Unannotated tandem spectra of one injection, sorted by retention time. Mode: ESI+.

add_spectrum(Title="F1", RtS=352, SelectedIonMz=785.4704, masses=np.array([139.074,153.024,184.077,205.106,227.122,255.891,261.020,304.040,349.160,459.254,482.346,741.456,781.496,785.464]), heights=np.array([0.06,0.06,0.10,0.06,0.06,0.06,0.06,0.07,0.06,0.07,0.06,0.06,0.11,1.00]))

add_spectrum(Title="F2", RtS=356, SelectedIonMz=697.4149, masses=np.array([95.049,113.058,160.989,183.063,217.065,218.877,337.112,339.231,500.050,502.600,651.412,693.483,694.484,697.417]), heights=np.array([0.04,0.04,0.03,0.04,0.04,0.04,0.10,0.05,0.03,0.04,0.04,0.07,0.05,1.00]))

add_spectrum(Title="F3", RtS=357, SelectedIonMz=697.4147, masses=np.array([162.055,191.860,239.078,278.208,305.177,337.105,393.058,399.109,411.249,444.257,652.417,681.465,693.480,697.412]), heights=np.array([0.06,0.07,0.06,0.08,0.08,0.16,0.07,0.06,0.06,0.06,0.06,0.07,0.10,1.00]))

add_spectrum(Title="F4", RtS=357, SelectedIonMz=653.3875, masses=np.array([183.105,227.124,315.131,321.215,337.106,338.108,357.228,359.021,413.275,417.101,512.382,530.512,649.456,653.383]), heights=np.array([0.05,0.05,0.05,0.06,0.72,0.30,0.10,0.05,0.05,0.06,0.06,0.05,0.08,1.00]))

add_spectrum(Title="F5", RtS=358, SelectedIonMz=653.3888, masses=np.array([89.062,123.997,155.013,155.031,177.115,194.937,337.106,338.110,405.096,413.228,501.378,591.526,651.342,653.390]), heights=np.array([0.09,0.04,0.04,0.04,0.05,0.05,0.71,0.27,0.04,0.04,0.04,0.05,0.05,1.00]))

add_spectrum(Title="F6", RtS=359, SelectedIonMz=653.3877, masses=np.array([122.994,157.037,170.850,210.997,215.119,221.052,266.153,279.157,313.899,337.104,338.109,402.210,649.426,653.385]), heights=np.array([0.06,0.05,0.05,0.05,0.05,0.05,0.06,0.05,0.05,1.00,0.16,0.05,0.06,0.41]))

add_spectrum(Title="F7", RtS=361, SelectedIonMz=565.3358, masses=np.array([80.947,84.079,121.922,141.166,149.100,250.012,265.255,285.028,389.041,396.920,418.982,461.173,563.362,565.335]), heights=np.array([0.04,0.04,0.04,0.03,0.04,0.03,0.06,0.04,0.04,0.03,0.04,0.04,0.05,1.00]))

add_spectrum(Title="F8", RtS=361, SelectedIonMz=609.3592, masses=np.array([89.063,113.065,129.069,273.077,292.964,333.072,337.102,338.095,359.168,370.308,374.257,381.138,419.033,609.362]), heights=np.array([0.09,0.08,0.06,0.08,0.08,0.08,0.14,0.07,0.07,0.07,0.07,0.06,0.06,1.00]))

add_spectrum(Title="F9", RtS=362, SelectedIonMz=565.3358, masses=np.array([144.061,155.037,163.083,177.158,228.107,337.111,372.090,385.869,395.180,440.715,458.986,489.886,563.359,565.335]), heights=np.array([0.05,0.04,0.06,0.05,0.05,0.06,0.04,0.04,0.05,0.04,0.05,0.05,0.06,1.00]))

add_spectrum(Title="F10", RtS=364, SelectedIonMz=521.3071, masses=np.array([89.058,135.086,137.134,152.975,155.032,214.978,264.932,343.251,390.898,399.222,409.184,451.493,507.503,521.308]), heights=np.array([0.14,0.12,0.10,0.08,0.11,0.09,0.10,0.10,0.09,0.09,0.08,0.08,0.09,1.00]))

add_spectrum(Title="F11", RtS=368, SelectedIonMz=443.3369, masses=np.array([83.088,125.060,131.950,145.065,160.994,171.849,202.878,238.894,239.180,242.972,291.163,369.174,387.264,443.341]), heights=np.array([0.09,0.07,0.07,0.06,0.07,0.06,0.08,0.07,0.09,0.07,0.06,0.08,0.10,1.00]))

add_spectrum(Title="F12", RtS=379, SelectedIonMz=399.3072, masses=np.array([113.060,113.889,156.978,160.050,163.071,168.984,207.209,216.092,265.141,279.913,350.272,368.881,373.749,399.308]), heights=np.array([0.11,0.12,0.13,0.14,0.10,0.11,0.12,0.10,0.10,0.11,0.13,0.10,0.12,1.00]))

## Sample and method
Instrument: maXis
Study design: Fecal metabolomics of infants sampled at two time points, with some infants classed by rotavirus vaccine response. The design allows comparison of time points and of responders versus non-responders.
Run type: blank
Title: CMI - UVA Fecal Metabolomics 10.11.2018
